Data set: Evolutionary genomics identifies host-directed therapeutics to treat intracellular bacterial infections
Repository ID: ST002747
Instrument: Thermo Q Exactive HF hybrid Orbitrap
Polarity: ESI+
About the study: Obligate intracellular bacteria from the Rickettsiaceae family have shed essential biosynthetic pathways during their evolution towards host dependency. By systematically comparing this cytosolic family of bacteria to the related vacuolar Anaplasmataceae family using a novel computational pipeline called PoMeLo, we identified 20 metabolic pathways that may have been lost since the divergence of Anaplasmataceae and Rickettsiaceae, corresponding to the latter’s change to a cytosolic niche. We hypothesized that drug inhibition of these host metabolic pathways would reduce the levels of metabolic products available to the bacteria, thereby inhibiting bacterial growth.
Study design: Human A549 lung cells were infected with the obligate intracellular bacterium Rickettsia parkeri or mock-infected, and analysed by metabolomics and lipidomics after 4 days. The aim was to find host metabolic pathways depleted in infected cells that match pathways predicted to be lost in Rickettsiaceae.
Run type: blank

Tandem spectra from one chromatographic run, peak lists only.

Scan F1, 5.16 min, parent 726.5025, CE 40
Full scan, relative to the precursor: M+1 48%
{"peak_list": {"60.0817": 933, "85.1020": 229, "102.1284": 9999}}

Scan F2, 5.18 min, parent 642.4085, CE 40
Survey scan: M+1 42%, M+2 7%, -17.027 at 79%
{"peak_list": {"57.0709": 6230, "301.7740": 1709, "301.8105": 2805, "345.0702": 9477, "387.7322": 1723, "401.1324": 9999, "457.1930": 7299, "513.2589": 6874, "569.3185": 8525, "625.3781": 6000}}

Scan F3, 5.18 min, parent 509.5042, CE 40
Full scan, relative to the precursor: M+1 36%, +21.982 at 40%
{"peak_list": {"253.2645": 3088, "254.2485": 9999, "271.2745": 1981, "281.2957": 3154, "282.2792": 8134, "299.3061": 2418, "301.7973": 1631, "361.1299": 1069, "462.7108": 1058, "509.5013": 3308}}

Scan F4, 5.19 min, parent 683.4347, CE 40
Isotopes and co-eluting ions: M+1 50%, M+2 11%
{"peak_list": {"59.0613": 9999, "60.9855": 257, "68.0560": 271, "198.0186": 255, "301.7871": 399}}

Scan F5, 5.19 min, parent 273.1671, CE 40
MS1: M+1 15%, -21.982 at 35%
{"peak_list": {"74.6596": 613, "100.8533": 680, "273.1673": 9999}}

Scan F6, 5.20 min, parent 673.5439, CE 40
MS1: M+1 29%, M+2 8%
{"peak_list": {"88.1129": 9999, "301.7710": 316, "301.8051": 716, "402.4761": 275, "598.9498": 242}}

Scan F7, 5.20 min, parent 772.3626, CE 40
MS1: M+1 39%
{"peak_list": {"64.9560": 1817, "110.8492": 1730, "316.7856": 1795, "468.8290": 1965, "683.6191": 1947, "772.3684": 9999}}

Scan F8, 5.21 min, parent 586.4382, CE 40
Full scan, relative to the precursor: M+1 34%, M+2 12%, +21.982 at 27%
{"peak_list": {"57.0710": 4331, "170.0386": 1501, "250.0627": 8588, "301.7818": 3501, "306.1255": 5815, "362.1891": 7953, "418.2527": 8178, "474.3122": 8349, "530.3755": 9999, "586.4412": 4372}}

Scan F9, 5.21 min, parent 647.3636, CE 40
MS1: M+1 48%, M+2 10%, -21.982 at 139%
{"peak_list": {"54.9510": 1434, "101.9180": 1726, "185.9858": 2024, "258.1211": 1540, "301.8056": 2863, "647.3644": 9999}}

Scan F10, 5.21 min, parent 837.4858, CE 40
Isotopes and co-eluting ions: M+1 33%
{"peak_list": {"88.1128": 9999, "201.0121": 405, "263.2470": 493, "301.7848": 1673, "312.7751": 399, "336.7385": 397, "526.8337": 463, "542.7866": 479}}

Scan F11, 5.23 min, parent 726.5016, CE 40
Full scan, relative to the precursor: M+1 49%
{"peak_list": {"60.0817": 981, "85.1020": 263, "102.1283": 9999}}

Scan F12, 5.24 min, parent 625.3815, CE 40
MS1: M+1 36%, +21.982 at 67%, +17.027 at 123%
{"peak_list": {"57.0709": 6103, "301.7940": 2054, "345.0696": 8412, "401.1330": 8056, "457.1945": 3532, "513.2560": 9999, "551.6176": 1461, "569.3175": 6030, "596.8252": 1400, "621.3585": 1512}}

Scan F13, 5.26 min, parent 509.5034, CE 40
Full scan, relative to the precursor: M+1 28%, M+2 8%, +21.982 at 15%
{"peak_list": {"226.2172": 1302, "253.2636": 2907, "254.2480": 9999, "271.2747": 2988, "281.2946": 3056, "282.2795": 9618, "299.3059": 2566, "301.7870": 1604, "310.3113": 1169, "509.5045": 2822}}

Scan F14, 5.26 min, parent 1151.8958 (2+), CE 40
{"peak_list": {"570.5474": 825, "592.5295": 1354, "716.5228": 2480, "717.5227": 881, "775.5956": 9999, "776.5994": 4226, "777.6042": 512, "1528.2075": 1655, "1529.2068": 1905, "1530.1875": 482}}

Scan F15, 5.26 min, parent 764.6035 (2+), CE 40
{"peak_list": {"125.0003": 1673, "146.9819": 1551, "184.0736": 9999, "185.0768": 294, "592.5294": 519, "716.5221": 1371, "753.6158": 2018, "754.6167": 503, "775.5967": 3366, "776.6028": 718}}

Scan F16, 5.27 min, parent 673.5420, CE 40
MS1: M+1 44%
{"peak_list": {"88.1128": 9999, "301.7746": 230, "512.1075": 209}}

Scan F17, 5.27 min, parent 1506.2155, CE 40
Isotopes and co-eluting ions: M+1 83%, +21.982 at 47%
{"peak_list": {"104.1076": 227, "125.0001": 2098, "184.0735": 9999, "753.6138": 3486, "1506.2206": 1712}}

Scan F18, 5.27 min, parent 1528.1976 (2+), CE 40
{"peak_list": {"570.5479": 1004, "592.5287": 993, "716.5217": 1125, "767.6273": 480, "774.5898": 330, "775.5954": 9999, "776.5979": 1157, "1528.2018": 8837}}

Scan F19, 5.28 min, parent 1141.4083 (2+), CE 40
{"peak_list": {"184.0735": 9999, "716.5217": 939, "753.6129": 2849, "754.6182": 974, "775.5958": 4199, "776.5974": 1765, "1506.2294": 1051, "1507.2142": 1135, "1528.1997": 949, "1529.1890": 832}}

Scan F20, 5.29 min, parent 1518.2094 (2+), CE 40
{"peak_list": {"511.3890": 1986, "753.6135": 1105, "775.5945": 1782, "776.6007": 1190, "1141.4061": 991, "1506.2197": 1092, "1507.2161": 1566, "1518.1945": 9999, "1528.2080": 1060, "1529.2024": 1539}}

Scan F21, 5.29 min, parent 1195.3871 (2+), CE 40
{"peak_list": {"592.5311": 1774, "716.5214": 2524, "717.5356": 1586, "775.5969": 9999, "776.5997": 7695, "777.6027": 1946, "1528.1741": 1077, "1529.2078": 2585, "1530.1948": 1299, "1614.1569": 1367}}

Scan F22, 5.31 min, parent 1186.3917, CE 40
{"peak_list": {"86.0972": 4836, "146.9818": 4836, "163.0157": 1053, "301.8062": 1910, "592.5283": 1335, "593.5381": 906, "716.5228": 2934, "717.5185": 1307, "775.5977": 9999, "776.5981": 4182}}

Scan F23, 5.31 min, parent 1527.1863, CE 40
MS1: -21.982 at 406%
{"peak_list": {"146.9819": 3803, "198.0896": 426, "592.5296": 472, "715.5149": 562, "716.5255": 1631, "767.6266": 372, "774.5907": 4314, "775.5953": 9999, "776.5994": 408, "1527.1912": 1821}}

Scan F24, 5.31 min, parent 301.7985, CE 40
{"peak_list": {"93.0581": 9999, "112.1042": 8832, "134.1527": 7930}}

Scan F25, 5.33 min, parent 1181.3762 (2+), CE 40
{"peak_list": {"592.5308": 2053, "716.5233": 2561, "775.5956": 9999, "776.5967": 3554, "1528.1943": 889, "1536.1566": 1466, "1537.1266": 1601, "1586.1486": 1514, "1587.1519": 1899, "1588.1278": 1273}}

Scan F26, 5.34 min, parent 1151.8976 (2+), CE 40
{"peak_list": {"301.7941": 2020, "353.1529": 438, "570.5505": 456, "592.5331": 929, "716.5197": 2463, "717.5258": 652, "775.5963": 9999, "776.5995": 4472, "1528.1840": 1438, "1529.2078": 2108}}

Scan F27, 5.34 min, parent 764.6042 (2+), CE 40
{"peak_list": {"125.0007": 1665, "146.9824": 1643, "184.0735": 9999, "301.7926": 1794, "511.3924": 658, "592.5278": 592, "716.5208": 1304, "753.6045": 2208, "775.5964": 3452, "776.5916": 763}}

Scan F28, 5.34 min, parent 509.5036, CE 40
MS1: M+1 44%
{"peak_list": {"226.2154": 991, "253.2640": 2507, "254.2484": 9999, "271.2746": 2488, "281.2952": 2252, "282.2794": 7924, "299.3062": 1662, "301.7821": 1230, "310.3110": 1359, "509.5034": 2420}}

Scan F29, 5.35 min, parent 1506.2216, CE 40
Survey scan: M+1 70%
{"peak_list": {"124.9998": 2350, "155.0756": 639, "184.0737": 9999, "221.0226": 496, "299.2816": 493, "301.7830": 1337, "316.8192": 571, "753.6180": 3259, "953.6474": 517, "1506.2061": 1789}}

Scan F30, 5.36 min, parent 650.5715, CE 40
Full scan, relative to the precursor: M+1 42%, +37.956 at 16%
{"peak_list": {"88.1128": 9999, "89.0607": 263, "110.8989": 253, "301.7943": 485}}

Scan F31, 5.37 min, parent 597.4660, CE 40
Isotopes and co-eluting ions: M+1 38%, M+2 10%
{"peak_list": {"88.1130": 1285, "111.9734": 552, "301.7800": 2235, "597.4673": 9999}}

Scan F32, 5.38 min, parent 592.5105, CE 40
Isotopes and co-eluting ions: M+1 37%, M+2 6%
{"peak_list": {"57.0709": 1339, "107.0500": 1257, "127.1018": 432, "150.0612": 448, "151.0562": 9999, "192.0716": 410, "193.0667": 5434, "211.0787": 1247, "301.7989": 849, "463.3630": 856}}

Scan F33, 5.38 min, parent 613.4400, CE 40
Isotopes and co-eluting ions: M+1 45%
{"peak_list": {"50.0657": 6786, "66.0071": 5327, "68.0530": 5488, "150.8804": 6064, "301.7991": 9999}}

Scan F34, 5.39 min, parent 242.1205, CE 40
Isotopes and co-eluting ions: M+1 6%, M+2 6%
{"peak_list": {"67.4394": 562, "70.6289": 493, "106.0656": 6454, "126.5495": 528, "196.0799": 603, "218.6612": 562, "242.1210": 9999}}

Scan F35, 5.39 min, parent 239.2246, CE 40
{"peak_list": {"301.8076": 8617, "548.4699": 7885, "562.5887": 7470, "738.9761": 6547, "962.5187": 8056, "1284.3423": 7333, "1899.8224": 8241, "2259.7053": 9999}}

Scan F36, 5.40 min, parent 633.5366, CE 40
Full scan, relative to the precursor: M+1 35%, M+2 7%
{"peak_list": {"59.0613": 9999, "66.1864": 632, "86.0256": 687, "114.5046": 628, "153.3022": 715, "215.7004": 693, "301.7830": 1671}}

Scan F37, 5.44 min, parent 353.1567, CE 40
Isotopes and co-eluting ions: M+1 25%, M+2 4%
{"peak_list": {"228.0529": 341, "301.7787": 446, "301.8105": 554, "353.1570": 9999}}

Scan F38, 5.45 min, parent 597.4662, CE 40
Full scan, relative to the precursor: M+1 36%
{"peak_list": {"88.1130": 582, "94.9900": 662, "102.1284": 590, "127.0210": 610, "153.9120": 594, "233.1528": 607, "301.7817": 1867, "559.3875": 638, "577.7214": 683, "597.4677": 9999}}

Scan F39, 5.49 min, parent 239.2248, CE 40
{"peak_list": {"301.7994": 9867, "335.6385": 9101, "516.7704": 8905, "578.9396": 9999, "829.5715": 9325, "1061.0117": 9760}}

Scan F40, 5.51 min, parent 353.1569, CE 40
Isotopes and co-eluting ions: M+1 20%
{"peak_list": {"75.0324": 457, "80.9490": 487, "301.8071": 529, "353.1575": 9999}}

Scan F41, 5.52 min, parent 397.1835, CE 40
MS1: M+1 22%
{"peak_list": {"156.1808": 609, "301.8032": 1187, "393.7377": 704, "397.1828": 9999}}

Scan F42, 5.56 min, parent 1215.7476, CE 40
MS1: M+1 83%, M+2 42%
{"peak_list": {"91.9558": 218, "135.0778": 384, "135.0879": 256, "301.7913": 442, "449.1796": 247, "1101.5836": 302, "1215.7500": 9999}}

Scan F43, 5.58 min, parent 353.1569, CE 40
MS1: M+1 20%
{"peak_list": {"72.0741": 539, "90.9637": 607, "238.0712": 588, "301.8038": 1050, "353.1575": 9999}}

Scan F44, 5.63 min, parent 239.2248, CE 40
{"peak_list": {"301.8094": 6474, "355.7326": 6772, "2107.0735": 9999, "2728.1016": 9418}}

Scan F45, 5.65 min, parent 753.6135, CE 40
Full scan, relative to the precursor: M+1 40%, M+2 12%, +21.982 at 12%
{"peak_list": {"60.0819": 535, "86.0971": 2595, "125.0004": 1784, "155.8994": 270, "184.0736": 9999, "270.1873": 268, "301.7904": 1012}}

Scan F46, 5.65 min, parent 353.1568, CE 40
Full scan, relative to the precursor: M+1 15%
{"peak_list": {"58.9501": 434, "80.9490": 627, "165.9480": 363, "258.7959": 405, "301.8045": 676, "353.1573": 9999}}

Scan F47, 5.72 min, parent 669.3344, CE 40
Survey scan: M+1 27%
{"peak_list": {"78.1013": 2372, "94.0311": 2998, "254.8671": 2903, "301.7953": 9999, "355.9078": 2422, "368.0640": 2583, "607.1512": 2546}}

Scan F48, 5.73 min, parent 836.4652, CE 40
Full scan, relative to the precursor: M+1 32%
{"peak_list": {"59.0613": 9999, "174.0820": 326, "183.1707": 323, "184.0741": 378, "301.7836": 1651}}

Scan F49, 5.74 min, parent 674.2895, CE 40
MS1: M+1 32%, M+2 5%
{"peak_list": {"89.8892": 4052, "125.8630": 5136, "139.8624": 4355, "184.7828": 3906, "401.0706": 3994, "674.2902": 9999}}

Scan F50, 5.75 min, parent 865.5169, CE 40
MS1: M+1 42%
{"peak_list": {"63.9609": 405, "81.9115": 311, "88.1128": 9999, "134.0056": 384, "180.0342": 325, "301.7870": 1207}}

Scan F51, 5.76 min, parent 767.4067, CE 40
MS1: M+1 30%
{"peak_list": {"57.0709": 4577, "67.0553": 6591, "69.0708": 4489, "81.0707": 6464, "83.0862": 4189, "95.0863": 9999, "109.1016": 5981, "357.3533": 6205, "375.3617": 9433, "418.4768": 4189}}

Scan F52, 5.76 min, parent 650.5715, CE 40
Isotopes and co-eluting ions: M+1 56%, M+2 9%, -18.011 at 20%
{"peak_list": {"71.0859": 379, "88.1128": 9999, "301.7895": 832, "402.0846": 418}}

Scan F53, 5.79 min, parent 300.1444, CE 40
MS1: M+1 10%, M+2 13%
{"peak_list": {"83.9518": 256, "93.0579": 700, "106.0658": 4929, "282.1347": 364, "300.1449": 9999}}

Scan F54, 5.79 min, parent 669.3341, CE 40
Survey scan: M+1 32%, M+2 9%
{"peak_list": {"83.0720": 2798, "301.7765": 9999, "301.8162": 5058, "421.6830": 3669, "459.4387": 3391}}

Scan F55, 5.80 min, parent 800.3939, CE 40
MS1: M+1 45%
{"peak_list": {"65.0957": 1621, "163.0110": 1643, "301.7771": 6835, "563.3902": 1887, "574.0441": 2010, "800.3996": 9999}}

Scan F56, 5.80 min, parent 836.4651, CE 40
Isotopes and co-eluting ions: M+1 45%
{"peak_list": {"59.0613": 9999, "301.7741": 658, "631.6317": 324, "652.0109": 329}}

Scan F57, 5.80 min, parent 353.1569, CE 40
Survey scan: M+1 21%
{"peak_list": {"80.9491": 692, "154.1232": 503, "171.1490": 478, "301.7808": 1063, "301.8156": 622, "353.1576": 9999}}

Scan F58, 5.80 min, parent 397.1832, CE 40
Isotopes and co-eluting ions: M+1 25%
{"peak_list": {"54.9796": 663, "55.9896": 622, "59.0266": 629, "84.9808": 889, "98.9037": 695, "115.9634": 673, "168.9523": 695, "301.7830": 1084, "397.1830": 9999}}

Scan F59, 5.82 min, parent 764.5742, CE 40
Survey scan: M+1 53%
{"peak_list": {"60.0818": 799, "88.1126": 344, "102.1284": 9999, "121.9962": 268, "142.8547": 280, "214.2241": 277, "301.7846": 866, "309.3746": 312}}

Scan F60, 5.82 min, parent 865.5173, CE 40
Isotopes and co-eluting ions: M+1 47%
{"peak_list": {"86.0235": 363, "88.1129": 9999, "315.8690": 400, "429.2774": 366, "652.7996": 398, "730.0665": 443}}

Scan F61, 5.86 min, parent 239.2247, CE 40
{"peak_list": {"252.5901": 5766, "301.8029": 9999, "355.4031": 5834, "674.8957": 6191, "1198.4027": 6542, "1228.4700": 6703, "1962.7787": 7626, "2838.8540": 7924}}

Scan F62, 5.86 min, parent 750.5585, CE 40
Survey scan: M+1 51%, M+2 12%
{"peak_list": {"88.1128": 9999, "102.1286": 580, "301.7842": 654, "453.1889": 238}}

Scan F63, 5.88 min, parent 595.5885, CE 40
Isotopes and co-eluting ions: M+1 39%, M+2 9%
{"peak_list": {"59.0613": 9999, "67.0583": 280, "301.8040": 703, "555.5047": 321}}

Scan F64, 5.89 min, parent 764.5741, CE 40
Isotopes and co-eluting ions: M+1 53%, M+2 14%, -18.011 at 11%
{"peak_list": {"60.0818": 1000, "85.1022": 259, "102.1284": 9999, "130.0330": 200, "242.9931": 207, "301.7896": 613}}

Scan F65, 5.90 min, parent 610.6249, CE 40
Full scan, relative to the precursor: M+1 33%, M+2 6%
{"peak_list": {"64.0027": 950, "74.0972": 8383, "78.8762": 945, "281.2947": 1825, "282.2789": 9999, "301.7851": 3750, "316.2087": 1099, "433.2676": 996, "537.5344": 2729}}

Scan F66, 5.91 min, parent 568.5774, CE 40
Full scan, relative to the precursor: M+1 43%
{"peak_list": {"113.0596": 1971, "209.2090": 1864, "281.2962": 1950, "282.2781": 9999, "301.7812": 2138, "537.5405": 3051}}

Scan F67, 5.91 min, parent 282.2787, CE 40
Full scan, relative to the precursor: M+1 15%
{"peak_list": {"59.6028": 465, "59.8223": 512, "74.7097": 473, "169.6354": 494, "191.5079": 533, "193.3092": 477, "282.2791": 9999}}

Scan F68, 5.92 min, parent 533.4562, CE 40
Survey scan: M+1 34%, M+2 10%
{"peak_list": {"53.9927": 616, "57.0709": 2253, "84.9516": 698, "86.0273": 662, "206.1322": 660, "248.1407": 1163, "263.1646": 7416, "301.7843": 748, "533.4583": 9999}}

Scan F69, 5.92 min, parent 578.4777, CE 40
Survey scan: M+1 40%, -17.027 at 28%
{"peak_list": {"57.0708": 6928, "65.9054": 6674, "81.0228": 7011, "301.8069": 9999, "333.0154": 6562, "391.2938": 5995, "511.9948": 5839, "533.4550": 6586}}

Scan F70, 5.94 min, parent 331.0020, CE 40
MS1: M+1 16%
{"peak_list": {"98.9848": 9999, "113.0602": 1940, "140.8194": 410, "175.0750": 449, "176.9902": 1097, "301.7977": 801, "303.7597": 411}}

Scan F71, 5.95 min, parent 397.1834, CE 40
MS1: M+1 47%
{"peak_list": {"71.0608": 651, "85.0647": 688, "301.8065": 936, "302.7281": 745, "323.3734": 823, "397.1842": 9999}}

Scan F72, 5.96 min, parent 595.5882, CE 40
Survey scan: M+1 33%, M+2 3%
{"peak_list": {"59.0613": 9999}}

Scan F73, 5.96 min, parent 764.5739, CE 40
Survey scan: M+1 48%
{"peak_list": {"60.0817": 945, "102.1284": 9999}}

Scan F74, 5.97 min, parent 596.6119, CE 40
{"peak_list": {"59.0613": 9999, "60.0647": 756, "281.2956": 879, "282.2788": 2976, "299.3069": 443, "301.8000": 557, "537.5388": 787}}

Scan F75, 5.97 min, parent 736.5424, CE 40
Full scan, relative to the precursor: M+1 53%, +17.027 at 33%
{"peak_list": {"57.0709": 418, "74.0973": 9999, "327.0795": 341, "439.2014": 299, "495.2661": 332, "607.3878": 244, "663.4513": 228}}

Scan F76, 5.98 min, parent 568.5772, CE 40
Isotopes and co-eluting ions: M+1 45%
{"peak_list": {"194.9586": 496, "208.7942": 544, "281.2959": 1673, "282.2792": 9999, "301.7781": 1755, "537.5349": 1482}}

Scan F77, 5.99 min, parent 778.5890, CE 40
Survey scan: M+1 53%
{"peak_list": {"74.0973": 1359, "116.1438": 9999}}

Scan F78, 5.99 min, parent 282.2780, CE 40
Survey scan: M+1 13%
{"peak_list": {"57.0707": 657, "80.9484": 391, "109.0901": 255, "110.1249": 271, "282.2782": 9999}}

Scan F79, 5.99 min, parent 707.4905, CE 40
{"peak_list": {"57.0709": 3496, "203.7579": 1258, "233.7891": 1063, "301.8005": 9999, "327.0788": 4431, "383.1426": 2380, "439.2044": 4172, "495.2640": 3357, "607.3943": 1330, "663.4532": 2213}}

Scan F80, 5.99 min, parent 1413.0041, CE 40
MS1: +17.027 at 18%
{"peak_list": {"264.7780": 4182, "301.7899": 4873, "327.0783": 5786, "439.2103": 3911, "495.2699": 5449, "663.4542": 9999, "750.5518": 6049, "860.6962": 3872, "997.6503": 3759, "1135.8936": 3474}}

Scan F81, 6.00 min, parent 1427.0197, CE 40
{"peak_list": {"102.1284": 9999, "301.7794": 369, "327.0804": 282, "439.2059": 226, "495.2687": 309, "663.4546": 428, "764.5779": 380}}

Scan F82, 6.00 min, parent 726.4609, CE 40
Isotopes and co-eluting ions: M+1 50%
{"peak_list": {"102.1286": 3166, "301.7722": 3078, "301.8155": 2472, "422.7654": 746, "685.4360": 9999, "699.2913": 806}}

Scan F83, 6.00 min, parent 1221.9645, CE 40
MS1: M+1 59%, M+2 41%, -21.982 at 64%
{"peak_list": {"559.5184": 9999, "560.5222": 227}}

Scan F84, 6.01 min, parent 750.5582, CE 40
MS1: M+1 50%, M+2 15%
{"peak_list": {"88.1128": 9999}}

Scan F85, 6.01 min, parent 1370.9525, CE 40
{"peak_list": {"251.0470": 693, "301.8003": 646, "327.0784": 4882, "383.1410": 2193, "439.2041": 3911, "495.2667": 7314, "551.3299": 1361, "607.3920": 2534, "663.4548": 9999, "708.5118": 1777}}

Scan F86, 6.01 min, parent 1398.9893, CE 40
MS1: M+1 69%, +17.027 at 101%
{"peak_list": {"301.7699": 1562, "301.8144": 2048, "327.0792": 4465, "383.1411": 1937, "439.2030": 3527, "495.2667": 6689, "551.3254": 1949, "607.3939": 2932, "663.4534": 9999, "736.5450": 6049}}

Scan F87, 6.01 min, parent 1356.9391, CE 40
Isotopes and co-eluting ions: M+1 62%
{"peak_list": {"251.0472": 570, "327.0784": 4995, "383.1412": 2328, "439.2039": 4294, "495.2666": 7655, "551.3295": 1326, "607.3920": 2590, "663.4540": 9999, "664.4556": 375, "694.4943": 530}}

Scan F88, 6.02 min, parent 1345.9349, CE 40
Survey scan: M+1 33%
{"peak_list": {"327.0782": 6967, "328.0817": 5903, "439.2036": 4118, "440.2072": 5283, "495.2664": 5219, "496.2701": 8173, "497.2729": 5117, "608.3958": 3774, "664.4577": 9809, "665.4612": 9999}}

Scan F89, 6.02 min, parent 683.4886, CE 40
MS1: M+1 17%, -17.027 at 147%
{"peak_list": {"57.0708": 8627, "328.0825": 6264, "329.0840": 7729, "385.1475": 5107, "441.2112": 8466, "442.2131": 4404, "497.2725": 6938, "498.2760": 5234, "610.4014": 7919, "666.4632": 9999}}

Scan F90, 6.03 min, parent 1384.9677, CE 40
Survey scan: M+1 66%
{"peak_list": {"301.7742": 1288, "301.8179": 783, "327.0784": 4875, "383.1417": 2004, "439.2026": 3886, "495.2672": 6962, "551.3299": 1140, "607.3936": 2436, "663.4553": 9999, "722.5284": 4130}}

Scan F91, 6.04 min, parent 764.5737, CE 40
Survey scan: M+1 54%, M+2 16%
{"peak_list": {"60.0817": 851, "102.1283": 9999}}

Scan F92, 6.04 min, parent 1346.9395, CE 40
{"peak_list": {"327.0789": 839, "328.0818": 903, "440.2081": 739, "495.2661": 566, "496.2698": 1118, "497.2731": 974, "664.4573": 1034, "665.4617": 1509, "666.4650": 950, "685.4365": 9999}}

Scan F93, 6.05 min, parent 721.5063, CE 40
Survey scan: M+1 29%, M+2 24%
{"peak_list": {"59.0613": 9999}}

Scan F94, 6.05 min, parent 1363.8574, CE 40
{"peak_list": {"701.4105": 9999}}

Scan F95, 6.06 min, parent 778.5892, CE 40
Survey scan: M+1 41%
{"peak_list": {"74.0973": 1405, "116.1439": 9999}}

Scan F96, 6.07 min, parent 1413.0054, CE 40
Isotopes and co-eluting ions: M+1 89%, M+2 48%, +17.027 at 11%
{"peak_list": {"301.8037": 9999, "327.0790": 5336, "439.2023": 3222, "495.2675": 5097, "496.2690": 3581, "608.3985": 2496, "663.4556": 6679, "664.4517": 6015, "750.5607": 5312, "751.5649": 7240}}

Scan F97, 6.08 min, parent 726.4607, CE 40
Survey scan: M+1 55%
{"peak_list": {"60.0819": 1164, "102.1283": 5019, "105.1163": 820, "108.9442": 763, "115.9547": 890, "301.7823": 1067, "685.4372": 9999}}

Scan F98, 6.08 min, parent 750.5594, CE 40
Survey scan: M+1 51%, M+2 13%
{"peak_list": {"88.1129": 9999}}

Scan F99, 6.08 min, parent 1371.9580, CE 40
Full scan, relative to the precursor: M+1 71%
{"peak_list": {"327.0782": 7636, "328.0840": 2314, "383.1431": 3208, "439.2048": 5478, "440.2114": 2580, "495.2668": 8075, "496.2707": 4895, "607.3961": 3213, "663.4562": 9037, "664.4584": 9999}}

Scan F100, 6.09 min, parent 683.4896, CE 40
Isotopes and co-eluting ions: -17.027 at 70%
{"peak_list": {"57.0708": 2296, "301.8018": 9999, "328.0810": 2639, "440.2090": 1961, "441.2113": 2245, "442.2141": 1379, "497.2715": 1866, "557.6992": 1514, "610.4047": 2724, "666.4635": 2900}}

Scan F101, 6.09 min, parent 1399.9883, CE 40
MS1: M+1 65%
{"peak_list": {"110.8978": 4448, "122.1262": 4421, "301.8033": 9999, "430.2401": 6142, "592.3027": 5351, "886.7908": 6240}}

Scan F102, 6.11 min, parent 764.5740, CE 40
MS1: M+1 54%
{"peak_list": {"60.0817": 856, "102.1283": 9999}}

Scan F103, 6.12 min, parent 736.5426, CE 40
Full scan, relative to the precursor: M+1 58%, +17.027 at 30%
{"peak_list": {"57.0708": 443, "74.0973": 9999, "327.0786": 330, "439.2047": 269, "495.2656": 230, "663.4534": 230}}

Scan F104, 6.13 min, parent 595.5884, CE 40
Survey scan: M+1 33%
{"peak_list": {"59.0613": 9999, "76.3059": 435, "86.0258": 511, "86.7301": 466, "90.1771": 453, "103.3983": 441, "105.4322": 450, "151.6399": 442, "280.6668": 493, "301.7965": 912}}

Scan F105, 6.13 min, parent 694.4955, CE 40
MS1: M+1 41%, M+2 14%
{"peak_list": {"57.0709": 4267, "157.8830": 1025, "301.7993": 4343, "327.0780": 9896, "383.1433": 5034, "439.2042": 9999, "495.2661": 7660, "551.3303": 3803, "607.3911": 6923, "663.4568": 6557}}

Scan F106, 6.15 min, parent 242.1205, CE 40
{"peak_list": {"93.0580": 684, "106.0658": 7226, "148.8551": 637, "214.0902": 596, "242.1208": 9999}}

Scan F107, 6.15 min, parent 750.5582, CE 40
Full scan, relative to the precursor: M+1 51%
{"peak_list": {"88.1128": 9999}}

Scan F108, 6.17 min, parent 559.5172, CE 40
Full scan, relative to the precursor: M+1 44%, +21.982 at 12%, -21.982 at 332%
{"peak_list": {"59.0610": 676, "65.0065": 587, "117.9470": 504, "367.2847": 570, "559.5187": 9999}}

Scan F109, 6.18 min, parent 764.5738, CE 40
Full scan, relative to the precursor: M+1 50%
{"peak_list": {"60.0817": 865, "102.1283": 9999}}

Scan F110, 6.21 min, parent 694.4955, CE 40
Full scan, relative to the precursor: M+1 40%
{"peak_list": {"57.0710": 5024, "301.8090": 4904, "327.0776": 8642, "383.1419": 6127, "439.2031": 7904, "463.9018": 2153, "495.2641": 9999, "551.3293": 2651, "607.3912": 7499, "663.4526": 4770}}

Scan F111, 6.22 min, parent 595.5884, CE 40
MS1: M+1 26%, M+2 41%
{"peak_list": {"59.0613": 9999, "105.7118": 796, "301.7773": 1114, "332.9574": 777}}

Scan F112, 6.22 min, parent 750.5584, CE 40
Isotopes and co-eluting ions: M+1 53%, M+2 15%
{"peak_list": {"88.1128": 9999}}

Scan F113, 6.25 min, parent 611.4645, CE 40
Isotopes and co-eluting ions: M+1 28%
{"peak_list": {"84.0865": 8266, "105.1124": 7275, "145.9164": 6962, "193.0962": 7055, "301.7768": 9999, "301.8111": 9115, "312.2112": 8451, "353.0233": 9047}}

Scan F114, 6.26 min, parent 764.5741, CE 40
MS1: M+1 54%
{"peak_list": {"60.0817": 857, "102.1283": 9999}}

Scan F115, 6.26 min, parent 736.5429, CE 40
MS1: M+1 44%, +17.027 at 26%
{"peak_list": {"57.0709": 519, "59.0611": 236, "74.0973": 9999, "327.0781": 278, "439.2040": 312, "495.2686": 336, "607.3882": 292, "663.4560": 268}}

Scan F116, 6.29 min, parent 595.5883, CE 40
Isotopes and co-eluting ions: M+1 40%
{"peak_list": {"59.0613": 9999, "74.9508": 554, "97.9816": 551, "114.1018": 623, "181.9293": 608, "301.7897": 1019, "359.0898": 613, "374.3356": 605, "387.1865": 611}}

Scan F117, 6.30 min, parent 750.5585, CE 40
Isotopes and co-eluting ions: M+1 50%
{"peak_list": {"88.1128": 9999}}

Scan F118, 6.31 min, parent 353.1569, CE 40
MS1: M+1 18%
{"peak_list": {"84.1154": 333, "224.8128": 305, "252.9642": 339, "301.7985": 981, "301.8318": 351, "353.1575": 9999}}
